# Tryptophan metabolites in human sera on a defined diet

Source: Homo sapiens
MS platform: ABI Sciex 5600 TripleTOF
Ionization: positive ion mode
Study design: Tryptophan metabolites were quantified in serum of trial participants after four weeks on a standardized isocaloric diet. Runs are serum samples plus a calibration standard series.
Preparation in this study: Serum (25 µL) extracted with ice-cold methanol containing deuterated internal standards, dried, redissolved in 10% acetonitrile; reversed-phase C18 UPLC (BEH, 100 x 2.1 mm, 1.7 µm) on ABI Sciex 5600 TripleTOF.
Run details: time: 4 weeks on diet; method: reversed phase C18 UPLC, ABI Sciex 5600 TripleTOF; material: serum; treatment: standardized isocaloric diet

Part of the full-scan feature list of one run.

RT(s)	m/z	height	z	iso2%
219	126.972	1.5e2	-	-
219	121.039	1.4e2	-	-
219	172.995	1.2e2	-	-
219	215.147	1.2e2	-	-
219	174.129	1.1e2	-	-
219	258.123	1.0e2	-	-
219	224.096	9.7e1	-	-
219	216.055	9.5e1	-	-
219	170.134	8.9e1	-	-
219	133.040	8.3e1	-	-
219	95.057	7.7e1	-	-
219	191.127	6.0e1	-	-
219	116.937	4.7e1	-	-
223	273.197	9.4e1	-	-
223	125.979	7.8e1	-	-
223	127.087	7.7e1	-	-
223	219.131	7.1e1	-	-
223	159.130	7.0e1	-	-
226	166.102	3.4e2	-	-
226	132.114	2.8e2	-	-
226	107.058	1.4e2	-	-
226	184.116	7.3e1	-	-
226	215.114	7.1e1	-	-
226	162.014	6.5e1	-	-
226	218.950	5.8e1	-	-
226	143.093	4.4e1	-	-
226	56.015	3.3e1	-	-
228	213.134	4.2e2	-	-
228	158.097	1.4e2	-	-
228	151.126	9.0e1	-	-
228	167.122	8.2e1	-	-
228	161.110	6.5e1	-	-
228	162.126	3.3e1	-	-
230	181.104	4.7e2	-	-
230	135.092	2.2e2	-	-
230	143.121	7.8e1	-	-
230	75.049	4.8e1	-	-
232	195.122	8.7e2	-	-
232	214.135	5.9e2	-	-
232	163.091	4.8e2	-	-
232	128.982	3.6e2	-	-
232	127.051	3.2e2	-	-
232	155.093	2.9e2	-	-
232	234.117	2.7e2	-	-
232	99.052	2.5e2	-	-
232	351.346	2.5e2	-	-
232	171.163	2.5e2	-	-
232	135.958	2.2e2	-	-
232	100.084	2.2e2	-	-
232	202.128	2.0e2	-	-
232	147.127	1.8e2	-	-
232	160.111	1.8e2	-	-
232	87.950	1.6e2	-	-
232	86.067	1.6e2	-	-
232	181.069	1.5e2	-	-
232	175.127	1.5e2	-	-
232	141.081	1.5e2	-	-
232	121.040	1.4e2	-	-
232	223.932	1.4e2	-	-
232	104.079	1.3e2	-	-
232	102.099	1.3e2	-	-
232	115.087	1.2e2	-	-
232	149.074	1.1e2	-	-
232	123.128	1.0e2	-	-
232	225.137	8.5e1	-	-
232	137.146	6.6e1	-	-
235	53.847	9.2e1	-	-
235	280.127	3.9e1	-	-
237	353.358	7.7e2	-	-
237	236.966	5.4e2	-	-
237	208.966	4.4e2	-	-
237	129.081	4.3e2	-	-
237	149.106	4.2e2	-	-
237	156.980	4.0e2	-	-
237	210.946	4.0e2	-	-
237	122.106	3.6e2	-	-
237	241.280	3.5e2	-	-
237	130.062	3.3e2	-	-
237	258.916	3.3e2	-	-
237	177.966	3.0e2	-	-
237	128.080	2.8e2	-	-
237	270.919	2.8e2	-	-
237	110.069	2.8e2	-	-
237	384.345	2.8e2	-	-
237	113.117	2.7e2	-	-
237	358.248	2.7e2	-	-
237	194.138	2.4e2	-	-
237	196.119	2.3e2	-	-
237	94.072	2.3e2	-	-
237	275.918	2.1e2	-	-
237	195.140	2.0e2	-	-
237	165.103	1.9e2	-	-
237	169.114	1.8e2	-	-
237	179.086	1.7e2	-	-
237	161.987	1.6e2	-	-
237	125.071	1.6e2	-	-
237	172.010	1.2e2	-	-
237	154.983	1.2e2	-	-
237	221.212	1.2e2	-	-
237	140.001	1.1e2	-	-
